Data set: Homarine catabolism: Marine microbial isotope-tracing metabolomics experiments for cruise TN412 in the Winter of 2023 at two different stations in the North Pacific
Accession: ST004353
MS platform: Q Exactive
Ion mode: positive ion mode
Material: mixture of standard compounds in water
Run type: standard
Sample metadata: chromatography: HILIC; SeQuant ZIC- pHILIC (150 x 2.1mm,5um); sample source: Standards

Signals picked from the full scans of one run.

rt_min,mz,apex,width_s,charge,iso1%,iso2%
23.42,157.980,4.4e4,42,-,-,-
23.42,157.031,2.4e4,11,-,-,-
23.44,320.109,2.2e4,31,-,-,-
23.45,83.038,9.8e4,10,-,-,-
23.45,173.993,6.2e4,75,-,-,-
23.45,117.989,4.1e4,56,-,-,-
23.45,185.117,2.8e4,19,-,-,-
23.45,79.018,2.4e4,12,-,-,-
23.47,116.989,1.5e5,98,-,-,-
23.47,125.020,1.2e5,112,-,-,-
23.47,94.546,1.1e5,19,-,-,-
23.47,167.047,7.0e4,39,-,-,-
23.47,136.997,5.5e4,70,-,-,-
23.47,178.023,3.5e4,55,-,-,-
23.47,174.979,2.9e4,38,-,-,-
23.48,192.990,5.3e4,40,-,-,-
23.48,240.998,3.6e4,117,-,-,-
23.48,251.991,2.3e4,10,-,-,-
23.50,247.983,7.8e4,77,-,-,-
23.50,289.984,4.3e4,88,-,-,-
23.50,201.021,3.2e4,83,-,-,-
23.50,228.105,2.5e4,32,-,-,-
23.50,134.964,2.4e4,11,-,-,-
23.51,62.982,3.7e4,7,-,-,-
23.51,89.060,3.1e4,32,-,-,-
23.51,225.984,2.6e4,11,-,-,-
23.53,177.026,2.9e4,78,-,-,-
23.53,126.021,2.5e4,29,-,-,-
23.53,262.050,2.2e4,47,-,-,-
23.55,96.024,3.1e4,42,-,-,-
23.56,114.956,8.8e4,75,-,-,-
23.56,203.007,3.3e4,37,-,-,-
23.58,98.978,4.2e4,41,-,-,-
23.58,145.028,4.2e4,74,-,-,-
23.58,167.068,2.4e4,33,-,-,-
23.59,85.077,5.6e4,5,-,-,-
23.59,102.034,2.9e4,44,-,-,-
23.61,127.075,3.2e4,9,-,-,-
23.61,224.037,2.7e4,58,-,-,-
23.61,193.990,2.2e4,38,-,-,-
23.62,132.966,9.8e4,117,-,-,-
23.62,259.021,4.8e4,11,-,-,-
23.62,178.014,4.8e4,44,-,-,-
23.64,80.035,2.5e4,36,-,-,-
23.65,118.986,4.0e4,51,-,-,-
23.65,191.957,2.5e4,14,-,-,-
23.65,126.035,2.3e4,39,-,-,-
23.65,127.017,2.3e4,42,-,-,-
23.65,224.988,2.2e4,14,-,-,-
23.67,102.013,8.5e4,78,-,-,-
23.68,116.002,1.1e5,144,-,-,-
23.68,127.075,3.3e4,11,-,-,-
23.68,153.010,2.9e4,51,-,-,-
23.70,203.993,8.5e4,120,-,-,-
23.72,94.546,8.2e4,19,-,-,-
23.72,159.008,2.3e4,9,-,-,-
23.72,164.136,2.2e4,18,-,-,-
23.73,98.991,2.8e4,35,-,-,-
23.73,257.987,2.6e4,23,-,-,-
23.75,197.962,2.5e4,18,-,-,-
23.76,83.038,1.1e5,10,-,-,-
23.79,140.021,2.4e4,17,-,-,-
23.81,91.543,1.2e5,47,-,-,-
23.81,127.075,4.0e4,10,-,-,-
23.81,72.045,2.6e4,59,-,-,-
23.85,140.997,3.7e4,11,-,-,-
23.87,124.051,3.2e4,38,-,-,-
23.88,181.994,2.3e4,21,-,-,-
23.88,161.041,2.3e4,60,-,-,-
23.90,102.029,3.4e4,59,-,-,-
23.92,83.039,8.3e4,9,-,-,-
23.92,267.976,4.9e4,25,-,-,-
23.92,169.086,2.3e4,62,-,-,-
23.95,92.043,2.7e4,6,-,-,-
23.95,98.097,2.3e4,41,-,-,-
23.96,368.897,6.2e4,34,-,-,-
23.96,234.077,5.1e4,62,-,-,-
23.96,127.075,4.0e4,6,-,-,-
23.98,83.038,9.3e4,10,-,-,-
23.98,138.066,2.6e4,33,-,-,-
23.99,236.953,1.5e5,71,-,-,-
23.99,98.991,8.0e4,14,-,-,-
23.99,73.532,5.3e4,60,-,-,-
23.99,195.975,3.6e4,68,-,-,-
23.99,62.025,3.2e4,14,-,-,-
23.99,140.972,3.1e4,58,-,-,-
23.99,329.905,2.2e4,30,-,-,-
24.01,94.546,1.0e5,14,-,-,-
24.01,197.974,2.7e4,16,-,-,-
24.01,123.010,2.7e4,30,-,-,-
24.01,111.039,2.3e4,14,-,-,-
24.02,96.053,7.8e4,42,-,-,-
24.02,117.066,2.4e4,7,-,-,-
24.04,124.004,1.1e5,66,-,-,-
24.04,234.918,3.4e4,21,-,-,-
24.04,416.870,2.6e4,19,-,-,-
24.04,86.097,2.3e4,19,-,-,-
24.04,198.971,2.2e4,17,-,-,-
24.05,233.123,2.3e4,8,-,-,-
24.05,119.086,2.3e4,23,-,-,-
